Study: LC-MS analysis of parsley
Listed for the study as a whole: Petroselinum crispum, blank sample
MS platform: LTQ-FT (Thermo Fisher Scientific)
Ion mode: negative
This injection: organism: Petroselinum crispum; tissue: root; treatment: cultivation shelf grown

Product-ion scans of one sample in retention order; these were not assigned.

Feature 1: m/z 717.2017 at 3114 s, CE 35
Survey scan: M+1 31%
| mz | Abundance |
| ---: | ---: |
| 269.0980 | 330 |
| 270.1772 | 45 |
| 449.3198 | 57 |
| 545.2235 | 1000 |
| 546.2585 | 202 |
| 547.2751 | 47 |
| 563.2163 | 417 |
| 564.2336 | 178 |
| 565.2786 | 65 |
| 700.2504 | 27 |

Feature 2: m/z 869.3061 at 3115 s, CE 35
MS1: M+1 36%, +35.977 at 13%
| mz | Abundance |
| ---: | ---: |
| 306.1281 | 549 |
| 562.2072 | 263 |
| 564.3477 | 257 |
| 596.2448 | 727 |
| 597.2767 | 193 |
| 740.3458 | 671 |
| 741.3731 | 173 |
| 825.3150 | 1000 |
| 851.2722 | 635 |
| 852.3764 | 228 |

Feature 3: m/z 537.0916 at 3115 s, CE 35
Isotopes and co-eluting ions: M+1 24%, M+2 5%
| mz | Abundance |
| ---: | ---: |
| 283.0384 | 1000 |
| 327.0508 | 33 |
| 432.2480 | 31 |
| 451.2789 | 27 |
| 493.1529 | 208 |

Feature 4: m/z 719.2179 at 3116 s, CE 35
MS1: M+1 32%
| mz | Abundance |
| ---: | ---: |
| 269.0602 | 348 |
| 449.3010 | 55 |
| 545.1974 | 1000 |
| 546.2466 | 69 |
| 547.2930 | 21 |
| 563.2239 | 395 |
| 564.2667 | 99 |

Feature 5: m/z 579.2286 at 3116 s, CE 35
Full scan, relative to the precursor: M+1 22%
| mz | Abundance |
| ---: | ---: |
| 259.1550 | 54 |
| 384.3052 | 64 |
| 404.3163 | 60 |
| 417.4490 | 157 |
| 465.2445 | 56 |
| 533.1650 | 91 |
| 534.3875 | 366 |
| 535.9016 | 454 |
| 536.5030 | 1000 |
| 562.2433 | 55 |

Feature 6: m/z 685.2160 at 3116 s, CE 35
| mz | Abundance |
| ---: | ---: |
| 297.1218 | 127 |
| 311.1582 | 93 |
| 329.1600 | 63 |
| 373.2644 | 90 |
| 477.4574 | 84 |
| 522.4905 | 93 |
| 523.4388 | 465 |
| 564.3204 | 215 |
| 653.2377 | 1000 |
| 667.3794 | 167 |

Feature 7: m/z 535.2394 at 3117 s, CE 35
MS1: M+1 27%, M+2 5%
| mz | Abundance |
| ---: | ---: |
| 174.9745 | 210 |
| 317.2736 | 324 |
| 413.2911 | 172 |
| 431.2763 | 1000 |
| 447.1318 | 113 |
| 449.3272 | 173 |
| 475.4092 | 714 |
| 491.3008 | 176 |
| 493.2551 | 164 |
| 517.2242 | 654 |

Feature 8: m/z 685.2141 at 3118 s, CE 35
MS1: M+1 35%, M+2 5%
| mz | Abundance |
| ---: | ---: |
| 297.1230 | 91 |
| 311.1488 | 102 |
| 329.2184 | 65 |
| 373.2178 | 101 |
| 477.4969 | 39 |
| 522.4417 | 64 |
| 523.3985 | 318 |
| 564.2883 | 101 |
| 653.2429 | 1000 |
| 667.3442 | 141 |

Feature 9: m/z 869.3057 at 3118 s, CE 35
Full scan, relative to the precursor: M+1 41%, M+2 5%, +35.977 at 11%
| mz | Abundance |
| ---: | ---: |
| 272.1756 | 90 |
| 306.1152 | 273 |
| 562.3568 | 120 |
| 564.3617 | 51 |
| 596.2531 | 342 |
| 740.3460 | 319 |
| 807.2198 | 80 |
| 825.3073 | 1000 |
| 850.4698 | 56 |
| 851.4118 | 312 |

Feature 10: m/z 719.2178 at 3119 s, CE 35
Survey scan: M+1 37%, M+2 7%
| mz | Abundance |
| ---: | ---: |
| 269.0944 | 380 |
| 270.1919 | 51 |
| 449.2341 | 92 |
| 545.2161 | 1000 |
| 546.2316 | 278 |
| 563.2357 | 382 |
| 564.2291 | 110 |
| 599.2562 | 25 |

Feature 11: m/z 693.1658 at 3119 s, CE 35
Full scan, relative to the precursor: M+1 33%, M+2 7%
| mz | Abundance |
| ---: | ---: |
| 253.9305 | 102 |
| 272.1335 | 271 |
| 306.1960 | 264 |
| 376.2366 | 121 |
| 564.1663 | 305 |
| 604.4929 | 185 |
| 648.4902 | 1000 |
| 649.3580 | 697 |
| 674.5292 | 115 |
| 675.4184 | 364 |

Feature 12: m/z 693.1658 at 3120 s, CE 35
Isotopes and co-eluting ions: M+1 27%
| mz | Abundance |
| ---: | ---: |
| 272.1522 | 234 |
| 306.0751 | 122 |
| 404.3203 | 84 |
| 515.1664 | 183 |
| 564.3411 | 125 |
| 631.3901 | 168 |
| 648.3461 | 1000 |
| 649.3591 | 726 |
| 674.2558 | 108 |
| 675.3049 | 302 |

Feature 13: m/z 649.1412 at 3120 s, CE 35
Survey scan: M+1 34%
| mz | Abundance |
| ---: | ---: |
| 297.1219 | 55 |
| 298.2189 | 93 |
| 313.2117 | 1000 |
| 355.1104 | 148 |
| 473.4968 | 52 |
| 516.9572 | 54 |
| 589.2277 | 104 |
| 603.2211 | 48 |
| 605.1914 | 61 |
| 607.2636 | 244 |

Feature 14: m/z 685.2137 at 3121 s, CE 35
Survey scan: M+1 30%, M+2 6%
| mz | Abundance |
| ---: | ---: |
| 297.1776 | 89 |
| 311.0872 | 90 |
| 329.1816 | 67 |
| 341.1238 | 40 |
| 373.1696 | 86 |
| 522.5457 | 68 |
| 523.3967 | 222 |
| 564.2679 | 62 |
| 653.2682 | 1000 |
| 667.2755 | 111 |

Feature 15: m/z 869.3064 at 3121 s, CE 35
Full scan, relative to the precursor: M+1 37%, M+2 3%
| mz | Abundance |
| ---: | ---: |
| 272.0497 | 47 |
| 306.1868 | 247 |
| 562.3208 | 124 |
| 564.2831 | 57 |
| 596.3438 | 278 |
| 740.2798 | 217 |
| 807.3300 | 51 |
| 825.3557 | 1000 |
| 833.1225 | 39 |
| 851.3342 | 243 |

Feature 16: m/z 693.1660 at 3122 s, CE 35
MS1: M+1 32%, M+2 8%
| mz | Abundance |
| ---: | ---: |
| 254.0983 | 140 |
| 305.9629 | 131 |
| 517.5580 | 222 |
| 564.2330 | 238 |
| 604.3580 | 245 |
| 605.2589 | 126 |
| 631.3615 | 123 |
| 648.2420 | 954 |
| 649.2158 | 1000 |
| 675.3471 | 227 |

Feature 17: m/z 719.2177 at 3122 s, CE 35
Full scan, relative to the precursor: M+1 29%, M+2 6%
| mz | Abundance |
| ---: | ---: |
| 269.0505 | 408 |
| 270.1451 | 77 |
| 449.2845 | 75 |
| 545.2252 | 1000 |
| 546.2332 | 396 |
| 563.2379 | 397 |
| 564.2894 | 113 |
| 599.2442 | 23 |

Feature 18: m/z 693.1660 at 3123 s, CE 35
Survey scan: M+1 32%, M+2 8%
| mz | Abundance |
| ---: | ---: |
| 254.1588 | 238 |
| 272.1758 | 347 |
| 536.3068 | 90 |
| 547.4343 | 99 |
| 548.3423 | 298 |
| 565.3819 | 201 |
| 631.6495 | 102 |
| 650.4218 | 241 |
| 676.3639 | 1000 |
| 677.3161 | 784 |

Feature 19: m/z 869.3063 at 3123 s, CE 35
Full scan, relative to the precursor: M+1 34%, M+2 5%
| mz | Abundance |
| ---: | ---: |
| 272.2307 | 56 |
| 306.1895 | 242 |
| 562.3546 | 109 |
| 564.2966 | 68 |
| 596.2488 | 240 |
| 740.3928 | 195 |
| 807.2792 | 37 |
| 824.7956 | 135 |
| 825.4349 | 1000 |
| 851.4128 | 214 |

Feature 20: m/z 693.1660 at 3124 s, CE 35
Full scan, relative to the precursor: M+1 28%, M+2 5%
| mz | Abundance |
| ---: | ---: |
| 254.1891 | 322 |
| 272.2047 | 442 |
| 305.9941 | 195 |
| 465.3621 | 86 |
| 548.3171 | 363 |
| 565.3693 | 229 |
| 650.2399 | 353 |
| 658.3194 | 120 |
| 676.3251 | 1000 |
| 677.4395 | 616 |

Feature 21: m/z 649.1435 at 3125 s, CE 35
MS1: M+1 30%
| mz | Abundance |
| ---: | ---: |
| 297.1037 | 53 |
| 298.1490 | 66 |
| 313.1448 | 1000 |
| 355.1114 | 112 |
| 473.4630 | 35 |
| 517.1111 | 29 |
| 589.3824 | 73 |
| 605.1992 | 132 |
| 606.4976 | 45 |
| 607.3012 | 186 |

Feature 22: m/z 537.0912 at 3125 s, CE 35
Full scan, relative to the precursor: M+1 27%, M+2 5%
| mz | Abundance |
| ---: | ---: |
| 283.0351 | 1000 |
| 327.0635 | 35 |
| 451.2410 | 23 |
| 493.2082 | 230 |

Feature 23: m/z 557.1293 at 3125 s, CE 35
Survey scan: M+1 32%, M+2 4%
| mz | Abundance |
| ---: | ---: |
| 184.9981 | 1000 |
| 338.1279 | 57 |
| 338.9994 | 45 |
| 341.2535 | 101 |
| 353.1501 | 76 |
| 371.2070 | 96 |
| 480.4702 | 57 |
| 499.4715 | 47 |
| 515.5770 | 62 |
| 539.2805 | 94 |

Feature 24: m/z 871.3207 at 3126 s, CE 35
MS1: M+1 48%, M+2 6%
| mz | Abundance |
| ---: | ---: |
| 254.1389 | 82 |
| 272.1407 | 96 |
| 306.0764 | 382 |
| 564.2393 | 1000 |
| 598.3269 | 191 |
| 742.3562 | 347 |
| 826.3015 | 308 |
| 827.3832 | 122 |
| 852.3965 | 88 |
| 853.2686 | 211 |

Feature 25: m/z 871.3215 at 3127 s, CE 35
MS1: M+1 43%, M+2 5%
| mz | Abundance |
| ---: | ---: |
| 254.1512 | 50 |
| 272.1644 | 97 |
| 306.1982 | 385 |
| 564.2524 | 1000 |
| 597.4573 | 53 |
| 598.3686 | 164 |
| 742.1529 | 352 |
| 826.2211 | 191 |
| 827.3241 | 84 |
| 853.2650 | 194 |

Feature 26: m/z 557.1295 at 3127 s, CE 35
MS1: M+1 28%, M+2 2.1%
| mz | Abundance |
| ---: | ---: |
| 185.0562 | 1000 |
| 353.2874 | 99 |
| 371.0870 | 74 |
| 460.9928 | 27 |
| 468.7624 | 28 |
| 513.3574 | 64 |
| 515.1829 | 32 |
| 535.0043 | 30 |
| 536.9322 | 33 |
| 539.3181 | 67 |

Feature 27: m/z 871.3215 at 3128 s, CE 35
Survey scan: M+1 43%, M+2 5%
| mz | Abundance |
| ---: | ---: |
| 254.0866 | 64 |
| 272.1678 | 136 |
| 306.0939 | 363 |
| 564.3051 | 1000 |
| 565.3740 | 226 |
| 598.1746 | 188 |
| 742.2715 | 259 |
| 743.3380 | 92 |
| 853.2818 | 179 |
| 854.3418 | 87 |

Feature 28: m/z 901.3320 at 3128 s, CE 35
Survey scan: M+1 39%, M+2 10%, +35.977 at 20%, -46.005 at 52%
| mz | Abundance |
| ---: | ---: |
| 272.0690 | 426 |
| 306.2359 | 218 |
| 355.2375 | 145 |
| 596.2079 | 413 |
| 628.2056 | 1000 |
| 771.7416 | 114 |
| 772.3974 | 944 |
| 869.3217 | 354 |
| 882.8524 | 333 |
| 883.5299 | 686 |

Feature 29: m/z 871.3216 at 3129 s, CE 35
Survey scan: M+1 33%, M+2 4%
| mz | Abundance |
| ---: | ---: |
| 254.1187 | 53 |
| 272.1544 | 117 |
| 306.1440 | 354 |
| 546.4476 | 38 |
| 564.3425 | 1000 |
| 598.0716 | 183 |
| 742.2725 | 253 |
| 826.2736 | 56 |
| 827.3179 | 44 |
| 853.2946 | 217 |

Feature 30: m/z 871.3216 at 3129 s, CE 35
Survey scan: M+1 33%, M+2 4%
| mz | Abundance |
| ---: | ---: |
| 272.1042 | 107 |
| 306.1238 | 397 |
| 307.1470 | 50 |
| 564.3083 | 1000 |
| 565.3994 | 323 |
| 598.2618 | 160 |
| 742.3087 | 288 |
| 743.3145 | 125 |
| 853.2770 | 221 |
| 854.2695 | 75 |

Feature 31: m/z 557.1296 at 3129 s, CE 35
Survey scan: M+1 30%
| mz | Abundance |
| ---: | ---: |
| 184.9646 | 1000 |
| 341.2448 | 40 |
| 353.1570 | 153 |
| 371.2673 | 74 |
| 425.4198 | 80 |
| 479.7217 | 38 |
| 511.3239 | 107 |
| 515.3209 | 72 |
| 539.2914 | 61 |
| 543.4371 | 33 |

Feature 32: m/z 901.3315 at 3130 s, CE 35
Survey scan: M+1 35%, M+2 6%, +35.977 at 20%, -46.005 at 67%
| mz | Abundance |
| ---: | ---: |
| 272.1794 | 443 |
| 306.1594 | 138 |
| 355.2283 | 89 |
| 499.3085 | 92 |
| 596.3089 | 313 |
| 628.3375 | 904 |
| 772.3524 | 1000 |
| 869.3875 | 318 |
| 882.4633 | 111 |
| 883.3948 | 737 |

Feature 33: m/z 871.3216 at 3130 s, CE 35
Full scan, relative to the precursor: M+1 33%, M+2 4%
| mz | Abundance |
| ---: | ---: |
| 272.1170 | 142 |
| 306.1030 | 419 |
| 307.0767 | 168 |
| 564.3215 | 587 |
| 565.2877 | 1000 |
| 566.2832 | 294 |
| 599.2169 | 188 |
| 743.2967 | 298 |
| 744.3021 | 159 |
| 854.3240 | 276 |

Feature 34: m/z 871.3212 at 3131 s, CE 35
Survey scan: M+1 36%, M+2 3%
| mz | Abundance |
| ---: | ---: |
| 254.0852 | 62 |
| 272.0642 | 121 |
| 306.1227 | 404 |
| 564.2766 | 1000 |
| 565.2606 | 277 |
| 598.2219 | 210 |
| 742.2851 | 273 |
| 743.4182 | 74 |
| 853.2943 | 193 |
| 854.3990 | 87 |

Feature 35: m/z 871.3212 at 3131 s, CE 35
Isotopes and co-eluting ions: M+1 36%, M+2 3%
| mz | Abundance |
| ---: | ---: |
| 272.1411 | 150 |
| 306.0956 | 444 |
| 307.1559 | 194 |
| 564.2883 | 522 |
| 565.3068 | 1000 |
| 566.3065 | 308 |
| 599.2706 | 141 |
| 742.6026 | 112 |
| 743.3491 | 300 |
| 854.2697 | 235 |

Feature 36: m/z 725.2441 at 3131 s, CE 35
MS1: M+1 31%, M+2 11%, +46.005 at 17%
| mz | Abundance |
| ---: | ---: |
| 205.0708 | 54 |
| 223.0462 | 48 |
| 309.2471 | 34 |
| 324.1739 | 25 |
| 327.1095 | 51 |
| 339.2266 | 58 |
| 367.1476 | 1000 |
| 545.2467 | 68 |
| 677.3179 | 22 |
| 710.3204 | 27 |

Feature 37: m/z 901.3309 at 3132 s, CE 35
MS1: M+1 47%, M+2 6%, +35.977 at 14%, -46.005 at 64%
| mz | Abundance |
| ---: | ---: |
| 272.1316 | 407 |
| 306.2249 | 161 |
| 594.5467 | 85 |
| 596.1581 | 201 |
| 627.5126 | 78 |
| 628.3751 | 753 |
| 754.3596 | 90 |
| 772.2700 | 1000 |
| 869.3825 | 243 |
| 883.2670 | 766 |

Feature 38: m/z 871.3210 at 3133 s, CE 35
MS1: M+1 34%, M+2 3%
| mz | Abundance |
| ---: | ---: |
| 272.0155 | 119 |
| 306.0849 | 387 |
| 307.0912 | 174 |
| 564.3185 | 492 |
| 565.3078 | 1000 |
| 566.3543 | 242 |
| 599.2424 | 179 |
| 743.3163 | 391 |
| 854.2752 | 303 |
| 855.3885 | 125 |

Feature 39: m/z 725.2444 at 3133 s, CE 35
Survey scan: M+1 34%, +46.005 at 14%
| mz | Abundance |
| ---: | ---: |
| 205.0474 | 44 |
| 223.0922 | 59 |
| 247.1326 | 32 |
| 309.0884 | 34 |
| 327.2390 | 48 |
| 339.2974 | 70 |
| 367.1364 | 1000 |
| 545.2570 | 47 |
| 677.3325 | 24 |
| 680.2695 | 24 |

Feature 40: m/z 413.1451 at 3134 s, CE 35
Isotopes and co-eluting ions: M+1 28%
| mz | Abundance |
| ---: | ---: |
| 179.0928 | 76 |
| 194.0738 | 162 |
| 209.0513 | 1000 |
| 353.1687 | 56 |
| 371.1429 | 70 |

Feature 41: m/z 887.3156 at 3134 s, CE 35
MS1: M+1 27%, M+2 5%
| mz | Abundance |
| ---: | ---: |
| 272.1494 | 97 |
| 304.1930 | 326 |
| 306.1915 | 237 |
| 562.0991 | 61 |
| 579.6794 | 61 |
| 580.3516 | 941 |
| 614.2106 | 71 |
| 740.2526 | 74 |
| 758.1927 | 173 |
| 869.2825 | 1000 |

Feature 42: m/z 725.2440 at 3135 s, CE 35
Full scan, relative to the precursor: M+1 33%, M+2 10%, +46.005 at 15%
| mz | Abundance |
| ---: | ---: |
| 204.9818 | 39 |
| 223.0217 | 48 |
| 309.2321 | 24 |
| 324.2188 | 26 |
| 327.2632 | 53 |
| 339.3123 | 77 |
| 367.1666 | 1000 |
| 545.2574 | 29 |
| 680.3496 | 34 |
| 710.3052 | 27 |

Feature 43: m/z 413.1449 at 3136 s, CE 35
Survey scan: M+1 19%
| mz | Abundance |
| ---: | ---: |
| 178.9849 | 94 |
| 194.0175 | 184 |
| 209.1029 | 1000 |
| 353.1630 | 49 |
| 371.1342 | 60 |

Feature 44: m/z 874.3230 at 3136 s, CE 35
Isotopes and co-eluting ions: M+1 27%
| mz | Abundance |
| ---: | ---: |
| 272.1469 | 274 |
| 306.1446 | 417 |
| 564.3611 | 540 |
| 565.3177 | 642 |
| 566.2791 | 1000 |
| 567.2692 | 508 |
| 744.2613 | 389 |
| 745.3983 | 307 |
| 855.2805 | 276 |
| 856.4296 | 284 |

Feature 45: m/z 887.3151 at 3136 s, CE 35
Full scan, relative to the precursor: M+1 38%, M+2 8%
| mz | Abundance |
| ---: | ---: |
| 272.1747 | 128 |
| 304.1498 | 267 |
| 306.1657 | 268 |
| 580.3137 | 1000 |
| 596.2453 | 71 |
| 740.3823 | 91 |
| 758.3965 | 85 |
| 842.2574 | 85 |
| 868.7422 | 136 |
| 869.4406 | 722 |

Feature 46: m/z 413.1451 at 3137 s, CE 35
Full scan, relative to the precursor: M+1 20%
| mz | Abundance |
| ---: | ---: |
| 178.9755 | 83 |
| 193.9771 | 187 |
| 209.0414 | 1000 |
| 353.1366 | 50 |
| 371.2492 | 28 |

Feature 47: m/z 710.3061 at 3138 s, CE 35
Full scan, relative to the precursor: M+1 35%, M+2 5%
| mz | Abundance |
| ---: | ---: |
| 272.1846 | 41 |
| 564.2809 | 1000 |
| 665.3403 | 37 |
| 666.3090 | 56 |
| 692.2548 | 57 |
| 693.4131 | 93 |

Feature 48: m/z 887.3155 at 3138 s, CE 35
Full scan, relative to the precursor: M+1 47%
| mz | Abundance |
| ---: | ---: |
| 272.1329 | 129 |
| 289.2211 | 53 |
| 304.1885 | 355 |
| 306.1378 | 277 |
| 580.1828 | 981 |
| 614.2975 | 87 |
| 740.4094 | 107 |
| 758.2564 | 118 |
| 842.3422 | 91 |
| 869.3126 | 1000 |

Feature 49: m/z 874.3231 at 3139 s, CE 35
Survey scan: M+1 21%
| mz | Abundance |
| ---: | ---: |
| 306.1050 | 329 |
| 307.1401 | 256 |
| 308.2303 | 269 |
| 564.2561 | 618 |
| 565.2769 | 529 |
| 566.3011 | 1000 |
| 567.3557 | 313 |
| 600.2374 | 320 |
| 744.3300 | 448 |
| 855.2561 | 393 |

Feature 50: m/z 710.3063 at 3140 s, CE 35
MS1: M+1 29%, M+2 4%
| mz | Abundance |
| ---: | ---: |
| 272.1900 | 28 |
| 546.3444 | 22 |
| 564.2652 | 1000 |
| 665.2988 | 91 |
| 666.4267 | 56 |
| 692.2642 | 61 |
| 693.3019 | 65 |

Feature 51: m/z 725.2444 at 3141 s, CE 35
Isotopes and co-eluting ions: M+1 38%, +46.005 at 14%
| mz | Abundance |
| ---: | ---: |
| 205.0388 | 51 |
| 222.9955 | 57 |
| 247.1194 | 26 |
| 309.2834 | 26 |
| 324.1010 | 22 |
| 327.2130 | 68 |
| 339.1926 | 62 |
| 367.1278 | 1000 |
| 368.2430 | 164 |
| 710.2479 | 22 |

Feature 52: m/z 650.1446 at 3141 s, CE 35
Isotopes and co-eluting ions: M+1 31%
| mz | Abundance |
| ---: | ---: |
| 272.1458 | 163 |
| 313.0952 | 1000 |
| 314.2007 | 876 |
| 355.0034 | 179 |
| 473.5019 | 252 |
| 590.2614 | 191 |
| 604.2798 | 174 |
| 605.8936 | 148 |
| 607.4199 | 194 |
| 608.1979 | 260 |

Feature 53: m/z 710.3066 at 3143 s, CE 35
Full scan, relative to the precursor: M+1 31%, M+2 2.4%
| mz | Abundance |
| ---: | ---: |
| 272.1042 | 31 |
| 564.2590 | 1000 |
| 665.2822 | 87 |
| 666.4839 | 57 |
| 692.1372 | 71 |
| 693.4548 | 72 |

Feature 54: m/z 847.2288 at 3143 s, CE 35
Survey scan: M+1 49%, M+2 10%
| mz | Abundance |
| ---: | ---: |
| 803.2606 | 1000 |
| 828.4914 | 21 |

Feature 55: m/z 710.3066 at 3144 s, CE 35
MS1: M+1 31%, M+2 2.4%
| mz | Abundance |
| ---: | ---: |
| 272.0945 | 38 |
| 505.3367 | 52 |
| 547.2764 | 26 |
| 564.2930 | 1000 |
| 565.3716 | 759 |
| 666.3936 | 35 |
| 667.3840 | 98 |
| 692.3075 | 41 |
| 693.4838 | 134 |
| 694.5990 | 73 |

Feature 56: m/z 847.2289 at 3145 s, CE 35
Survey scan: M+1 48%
| mz | Abundance |
| ---: | ---: |
| 803.3065 | 1000 |

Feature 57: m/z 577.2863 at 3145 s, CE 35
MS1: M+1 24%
| mz | Abundance |
| ---: | ---: |
| 267.8539 | 56 |
| 283.1441 | 675 |
| 325.3284 | 93 |
| 373.2550 | 95 |
| 415.2330 | 59 |
| 421.1658 | 36 |
| 531.4452 | 1000 |
| 533.3072 | 199 |
| 559.1216 | 50 |
| 562.2586 | 117 |

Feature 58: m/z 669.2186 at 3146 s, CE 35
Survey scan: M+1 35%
| mz | Abundance |
| ---: | ---: |
| 295.2566 | 28 |
| 309.1783 | 53 |
| 311.1530 | 1000 |
| 313.1861 | 45 |
| 324.1652 | 47 |
| 325.1212 | 43 |
| 327.2505 | 80 |
| 339.2469 | 106 |
| 417.2275 | 61 |
| 651.3635 | 34 |

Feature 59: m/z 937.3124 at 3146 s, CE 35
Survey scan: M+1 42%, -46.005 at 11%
| mz | Abundance |
| ---: | ---: |
| 381.6992 | 345 |
| 432.3085 | 338 |
| 664.0794 | 408 |
| 805.1953 | 344 |
| 891.3139 | 265 |
| 892.4045 | 396 |
| 905.1835 | 424 |
| 907.4626 | 487 |
| 918.9390 | 1000 |
| 919.5950 | 384 |

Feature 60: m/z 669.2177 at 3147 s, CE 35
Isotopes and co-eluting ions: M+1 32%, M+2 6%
| mz | Abundance |
| ---: | ---: |
| 295.1923 | 33 |
| 309.1952 | 60 |
| 311.1047 | 1000 |
| 313.0160 | 34 |
| 324.1790 | 38 |
| 325.2455 | 42 |
| 327.2058 | 104 |
| 339.2826 | 120 |
| 417.2200 | 36 |
| 639.2748 | 59 |

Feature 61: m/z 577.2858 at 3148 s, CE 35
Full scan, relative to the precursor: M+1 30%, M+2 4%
| mz | Abundance |
| ---: | ---: |
| 268.2397 | 113 |
| 283.1643 | 722 |
| 415.7250 | 104 |
| 491.1218 | 132 |
| 497.2761 | 212 |
| 502.8282 | 91 |
| 531.4794 | 1000 |
| 533.4468 | 274 |
| 535.8482 | 86 |
| 559.0366 | 153 |

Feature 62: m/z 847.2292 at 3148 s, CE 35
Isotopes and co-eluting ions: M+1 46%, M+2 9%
| mz | Abundance |
| ---: | ---: |
| 802.7756 | 103 |
| 803.3828 | 1000 |

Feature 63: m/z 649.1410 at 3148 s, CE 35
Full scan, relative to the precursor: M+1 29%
| mz | Abundance |
| ---: | ---: |
| 272.1852 | 441 |
| 313.2336 | 454 |
| 314.2038 | 940 |
| 589.0008 | 337 |
| 590.2534 | 821 |
| 604.6988 | 390 |
| 606.4399 | 482 |
| 608.1641 | 1000 |
| 631.8387 | 503 |
| 632.6862 | 348 |

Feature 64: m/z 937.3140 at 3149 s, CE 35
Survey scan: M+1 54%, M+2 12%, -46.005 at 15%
| mz | Abundance |
| ---: | ---: |
| 432.3607 | 940 |
| 481.2731 | 321 |
| 561.3075 | 358 |
| 576.3679 | 534 |
| 808.4432 | 226 |
| 831.3644 | 231 |
| 891.3351 | 403 |
| 893.6816 | 417 |
| 917.5906 | 276 |
| 919.2877 | 1000 |

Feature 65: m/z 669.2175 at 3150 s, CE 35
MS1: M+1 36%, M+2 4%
| mz | Abundance |
| ---: | ---: |
| 295.1986 | 31 |
| 309.1569 | 38 |
| 311.0729 | 1000 |
| 313.2129 | 38 |
| 324.1477 | 32 |
| 325.2149 | 38 |
| 327.1439 | 99 |
| 339.2089 | 112 |
| 639.3211 | 60 |
| 651.3687 | 34 |

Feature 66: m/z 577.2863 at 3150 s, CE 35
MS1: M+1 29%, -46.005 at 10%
| mz | Abundance |
| ---: | ---: |
| 283.0166 | 110 |
| 373.2083 | 85 |
| 383.3851 | 44 |
| 390.3843 | 35 |
| 391.6606 | 34 |
| 517.1689 | 56 |
| 531.4050 | 1000 |
| 533.2947 | 89 |
| 557.1377 | 67 |
| 559.2686 | 47 |

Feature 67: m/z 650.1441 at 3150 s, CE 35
| mz | Abundance |
| ---: | ---: |
| 272.0477 | 289 |
| 313.1390 | 1000 |
| 314.2591 | 632 |
| 589.3130 | 320 |
| 590.2225 | 603 |
| 604.3868 | 189 |
| 605.1392 | 274 |
| 606.3033 | 522 |
| 608.1608 | 454 |
| 631.3282 | 235 |

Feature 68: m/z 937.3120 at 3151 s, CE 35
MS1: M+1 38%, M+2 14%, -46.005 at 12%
| mz | Abundance |
| ---: | ---: |
| 378.2415 | 120 |
| 432.3564 | 1000 |
| 504.1888 | 168 |
| 793.5714 | 106 |
| 823.3143 | 224 |
| 831.4319 | 111 |
| 859.2630 | 118 |
| 893.3043 | 430 |
| 901.6061 | 103 |
| 919.2640 | 571 |

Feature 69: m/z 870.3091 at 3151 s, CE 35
| mz | Abundance |
| ---: | ---: |
| 272.1627 | 105 |
| 596.2327 | 1000 |
| 597.2823 | 266 |
| 722.2764 | 107 |
| 725.3755 | 159 |
| 740.3006 | 822 |
| 741.3561 | 212 |
| 825.3890 | 106 |
| 851.3450 | 755 |
| 852.3439 | 230 |

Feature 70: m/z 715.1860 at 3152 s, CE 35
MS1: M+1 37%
| mz | Abundance |
| ---: | ---: |
| 270.0850 | 31 |
| 271.0904 | 328 |
| 415.2456 | 290 |
| 433.2239 | 80 |
| 529.2710 | 34 |
| 547.2601 | 1000 |
| 565.3022 | 265 |
| 579.2955 | 69 |
| 670.3608 | 35 |
| 671.3580 | 45 |

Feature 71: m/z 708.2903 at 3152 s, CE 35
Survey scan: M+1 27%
| mz | Abundance |
| ---: | ---: |
| 254.1502 | 101 |
| 272.2354 | 181 |
| 306.1403 | 195 |
| 434.4456 | 96 |
| 532.5090 | 94 |
| 562.2468 | 828 |
| 664.4623 | 1000 |
| 689.7372 | 168 |
| 690.4169 | 275 |
| 691.4557 | 103 |

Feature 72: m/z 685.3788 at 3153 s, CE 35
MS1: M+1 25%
| mz | Abundance |
| ---: | ---: |
| 477.4489 | 111 |
| 505.4706 | 31 |
| 522.4366 | 150 |
| 523.4250 | 1000 |
| 641.3264 | 31 |
| 667.3434 | 27 |

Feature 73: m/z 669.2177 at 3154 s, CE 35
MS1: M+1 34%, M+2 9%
| mz | Abundance |
| ---: | ---: |
| 295.2177 | 58 |
| 311.1421 | 1000 |
| 312.1373 | 569 |
| 324.2418 | 65 |
| 325.2979 | 66 |
| 327.2685 | 98 |
| 328.2963 | 70 |
| 339.2497 | 165 |
| 340.2360 | 106 |
| 640.4723 | 69 |

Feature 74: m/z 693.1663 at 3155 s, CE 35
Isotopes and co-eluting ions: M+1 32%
| mz | Abundance |
| ---: | ---: |
| 465.4114 | 539 |
| 516.3878 | 369 |
| 563.3165 | 382 |
| 564.3857 | 347 |
| 633.5482 | 281 |
| 646.4494 | 333 |
| 648.2719 | 570 |
| 649.3241 | 1000 |
| 674.4720 | 421 |
| 675.1985 | 339 |

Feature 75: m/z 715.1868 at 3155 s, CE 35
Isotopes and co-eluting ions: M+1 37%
| mz | Abundance |
| ---: | ---: |
| 270.0124 | 26 |
| 271.1420 | 341 |
| 415.2070 | 281 |
| 433.2841 | 91 |
| 503.3657 | 28 |
| 529.2229 | 40 |
| 547.2211 | 1000 |
| 565.3491 | 241 |
| 579.3934 | 84 |
| 671.3754 | 45 |

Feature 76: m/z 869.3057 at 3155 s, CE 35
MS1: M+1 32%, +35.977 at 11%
| mz | Abundance |
| ---: | ---: |
| 272.0551 | 106 |
| 306.0592 | 138 |
| 564.1779 | 99 |
| 596.3140 | 1000 |
| 689.4128 | 105 |
| 722.3851 | 105 |
| 740.3932 | 708 |
| 807.4290 | 113 |
| 825.3492 | 121 |
| 851.2894 | 701 |

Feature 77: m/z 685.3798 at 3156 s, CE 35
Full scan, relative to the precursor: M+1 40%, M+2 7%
| mz | Abundance |
| ---: | ---: |
| 477.4860 | 134 |
| 505.5573 | 37 |
| 522.6713 | 243 |
| 523.4317 | 1000 |
| 667.4139 | 35 |

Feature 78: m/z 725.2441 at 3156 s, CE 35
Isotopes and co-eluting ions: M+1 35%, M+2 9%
| mz | Abundance |
| ---: | ---: |
| 205.0678 | 35 |
| 223.0968 | 60 |
| 247.1608 | 25 |
| 309.2097 | 34 |
| 324.2194 | 23 |
| 327.1246 | 58 |
| 339.2117 | 78 |
| 340.2286 | 21 |
| 367.1721 | 1000 |
| 368.2988 | 151 |

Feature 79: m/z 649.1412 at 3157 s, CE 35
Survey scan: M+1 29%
| mz | Abundance |
| ---: | ---: |
| 313.1892 | 509 |
| 355.2028 | 95 |
| 417.3934 | 42 |
| 455.4584 | 69 |
| 473.4611 | 755 |
| 561.2973 | 56 |
| 589.2904 | 1000 |
| 605.2072 | 479 |
| 607.2073 | 555 |
| 631.3795 | 379 |

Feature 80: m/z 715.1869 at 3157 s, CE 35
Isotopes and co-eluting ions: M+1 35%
| mz | Abundance |
| ---: | ---: |
| 271.1161 | 316 |
| 415.2470 | 286 |
| 433.1721 | 102 |
| 503.2886 | 24 |
| 529.1558 | 26 |
| 547.2409 | 1000 |
| 565.2209 | 281 |
| 579.3643 | 70 |
| 670.3153 | 32 |
| 671.2348 | 34 |

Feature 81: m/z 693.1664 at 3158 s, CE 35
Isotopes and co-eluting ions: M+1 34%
| mz | Abundance |
| ---: | ---: |
| 311.2521 | 222 |
| 497.4449 | 244 |
| 545.0306 | 256 |
| 564.1317 | 617 |
| 630.5264 | 249 |
| 640.4205 | 292 |
| 646.9147 | 306 |
| 649.4202 | 376 |
| 673.4664 | 320 |
| 675.3251 | 1000 |

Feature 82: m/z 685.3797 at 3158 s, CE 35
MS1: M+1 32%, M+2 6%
| mz | Abundance |
| ---: | ---: |
| 477.4748 | 137 |
| 505.4185 | 32 |
| 521.6931 | 24 |
| 522.5369 | 184 |
| 523.4346 | 1000 |
| 667.3873 | 29 |

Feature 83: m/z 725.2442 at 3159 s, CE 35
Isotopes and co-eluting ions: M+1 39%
| mz | Abundance |
| ---: | ---: |
| 205.0863 | 40 |
| 223.0535 | 54 |
| 309.2189 | 34 |
| 327.2220 | 43 |
| 328.3715 | 22 |
| 339.1511 | 76 |
| 367.1450 | 1000 |
| 368.2645 | 209 |
| 710.3781 | 23 |

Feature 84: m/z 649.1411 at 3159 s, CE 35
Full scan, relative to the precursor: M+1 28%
| mz | Abundance |
| ---: | ---: |
| 298.0656 | 40 |
| 313.2356 | 361 |
| 355.1343 | 81 |
| 473.3619 | 1000 |
| 589.2783 | 558 |
| 603.3922 | 47 |
| 605.3011 | 222 |
| 607.1547 | 346 |
| 613.4025 | 44 |
| 631.2087 | 203 |

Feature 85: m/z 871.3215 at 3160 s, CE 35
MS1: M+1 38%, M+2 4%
| mz | Abundance |
| ---: | ---: |
| 272.1661 | 183 |
| 291.2755 | 84 |
| 306.1719 | 435 |
| 564.2620 | 1000 |
| 597.4188 | 179 |
| 598.3804 | 427 |
| 741.4022 | 145 |
| 742.3146 | 420 |
| 852.3363 | 130 |
| 853.2811 | 398 |

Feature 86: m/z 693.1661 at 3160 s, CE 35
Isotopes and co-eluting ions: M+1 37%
| mz | Abundance |
| ---: | ---: |
| 399.1793 | 643 |
| 426.9810 | 436 |
| 465.3046 | 857 |
| 487.2059 | 463 |
| 498.1981 | 633 |
| 564.0554 | 688 |
| 648.4705 | 868 |
| 649.4676 | 593 |
| 661.9127 | 438 |
| 675.0030 | 1000 |

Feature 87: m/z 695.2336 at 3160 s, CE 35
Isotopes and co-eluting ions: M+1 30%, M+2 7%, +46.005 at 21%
| mz | Abundance |
| ---: | ---: |
| 277.0934 | 21 |
| 309.2471 | 38 |
| 324.2634 | 20 |
| 327.2260 | 58 |
| 337.1421 | 1000 |
| 339.2502 | 77 |
| 647.4341 | 33 |
| 650.2808 | 31 |
| 677.3796 | 30 |

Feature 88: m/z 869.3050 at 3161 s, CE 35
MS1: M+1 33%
| mz | Abundance |
| ---: | ---: |
| 272.1976 | 152 |
| 306.0960 | 96 |
| 562.1829 | 120 |
| 564.2709 | 116 |
| 596.3265 | 1000 |
| 725.4323 | 93 |
| 740.2273 | 556 |
| 807.4144 | 85 |
| 825.4138 | 265 |
| 851.4379 | 782 |

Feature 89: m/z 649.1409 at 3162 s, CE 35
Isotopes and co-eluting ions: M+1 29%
| mz | Abundance |
| ---: | ---: |
| 313.1550 | 183 |
| 355.0765 | 35 |
| 473.3264 | 1000 |
| 587.4644 | 40 |
| 588.8149 | 106 |
| 589.4246 | 226 |
| 604.4260 | 28 |
| 605.2571 | 152 |
| 607.0937 | 111 |
| 631.4352 | 135 |

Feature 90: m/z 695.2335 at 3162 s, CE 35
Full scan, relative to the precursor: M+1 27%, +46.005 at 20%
| mz | Abundance |
| ---: | ---: |
| 309.1354 | 35 |
| 324.1310 | 33 |
| 327.2327 | 49 |
| 337.1330 | 1000 |
| 339.2693 | 75 |
| 647.2041 | 20 |
| 649.0649 | 34 |
| 650.3232 | 33 |
| 677.4191 | 33 |

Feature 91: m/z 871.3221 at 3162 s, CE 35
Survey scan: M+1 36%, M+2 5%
| mz | Abundance |
| ---: | ---: |
| 254.0430 | 117 |
| 272.1244 | 159 |
| 306.1801 | 483 |
| 564.2455 | 1000 |
| 597.2718 | 220 |
| 598.3004 | 413 |
| 741.3990 | 176 |
| 742.3272 | 322 |
| 852.3865 | 135 |
| 853.3952 | 492 |

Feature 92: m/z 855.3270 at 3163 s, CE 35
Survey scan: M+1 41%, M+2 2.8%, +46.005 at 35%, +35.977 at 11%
| mz | Abundance |
| ---: | ---: |
| 254.1020 | 141 |
| 272.0943 | 322 |
| 288.1542 | 85 |
| 306.1737 | 1000 |
| 548.3452 | 465 |
| 582.2838 | 753 |
| 708.1418 | 94 |
| 726.3492 | 857 |
| 811.2781 | 296 |
| 837.3650 | 935 |

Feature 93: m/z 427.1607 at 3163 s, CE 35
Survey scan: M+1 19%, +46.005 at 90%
| mz | Abundance |
| ---: | ---: |
| 208.1544 | 139 |
| 223.1297 | 1000 |
| 306.0875 | 55 |
| 365.2896 | 71 |
| 369.4519 | 148 |
| 381.1816 | 81 |
| 383.4465 | 156 |
| 409.1388 | 256 |
| 410.2342 | 83 |
| 418.2964 | 76 |

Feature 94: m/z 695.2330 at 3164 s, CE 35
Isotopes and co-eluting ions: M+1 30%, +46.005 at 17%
| mz | Abundance |
| ---: | ---: |
| 309.0800 | 31 |
| 324.1507 | 22 |
| 327.1989 | 67 |
| 337.1549 | 1000 |
| 339.2099 | 80 |
| 647.3478 | 30 |
| 677.2712 | 29 |

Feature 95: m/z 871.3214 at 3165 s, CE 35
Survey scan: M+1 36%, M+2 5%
| mz | Abundance |
| ---: | ---: |
| 272.1448 | 240 |
| 306.1401 | 444 |
| 564.3058 | 1000 |
| 597.2464 | 177 |
| 598.3260 | 341 |
| 741.3150 | 147 |
| 742.3130 | 478 |
| 826.5396 | 107 |
| 852.3106 | 225 |
| 853.3619 | 410 |

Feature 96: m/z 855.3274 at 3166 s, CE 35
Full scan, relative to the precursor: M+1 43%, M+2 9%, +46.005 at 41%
| mz | Abundance |
| ---: | ---: |
| 254.0236 | 113 |
| 272.1124 | 139 |
| 306.1862 | 739 |
| 548.3181 | 242 |
| 582.2694 | 436 |
| 726.3570 | 1000 |
| 809.3644 | 85 |
| 811.5085 | 169 |
| 836.8038 | 149 |
| 837.4399 | 697 |

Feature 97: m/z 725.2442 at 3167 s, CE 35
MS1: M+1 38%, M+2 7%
| mz | Abundance |
| ---: | ---: |
| 204.9914 | 58 |
| 223.1206 | 59 |
| 309.1394 | 34 |
| 324.1918 | 37 |
| 327.2245 | 64 |
| 339.2416 | 76 |
| 367.1314 | 1000 |
| 677.4401 | 25 |
| 681.4149 | 34 |
| 710.3958 | 40 |

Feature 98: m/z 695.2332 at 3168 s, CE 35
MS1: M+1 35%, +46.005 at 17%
| mz | Abundance |
| ---: | ---: |
| 217.0922 | 22 |
| 309.1793 | 24 |
| 324.1908 | 21 |
| 327.2224 | 73 |
| 337.1307 | 1000 |
| 338.1558 | 215 |
| 339.1348 | 91 |
| 647.2508 | 20 |
| 677.2325 | 21 |

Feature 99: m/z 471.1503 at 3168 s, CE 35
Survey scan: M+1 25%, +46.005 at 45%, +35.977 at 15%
| mz | Abundance |
| ---: | ---: |
| 293.2154 | 97 |
| 343.0280 | 1000 |
| 375.3772 | 128 |
| 409.3358 | 167 |
| 413.3414 | 124 |
| 425.0371 | 381 |
| 427.3692 | 206 |
| 439.1467 | 143 |
| 441.2965 | 197 |
| 453.4438 | 332 |

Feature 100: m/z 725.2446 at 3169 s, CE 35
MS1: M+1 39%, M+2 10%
| mz | Abundance |
| ---: | ---: |
| 205.1078 | 54 |
| 223.0756 | 61 |
| 247.1898 | 33 |
| 309.1901 | 35 |
| 327.2787 | 64 |
| 339.2761 | 82 |
| 367.1403 | 1000 |
| 515.3538 | 27 |
| 681.3214 | 26 |
| 710.3120 | 35 |
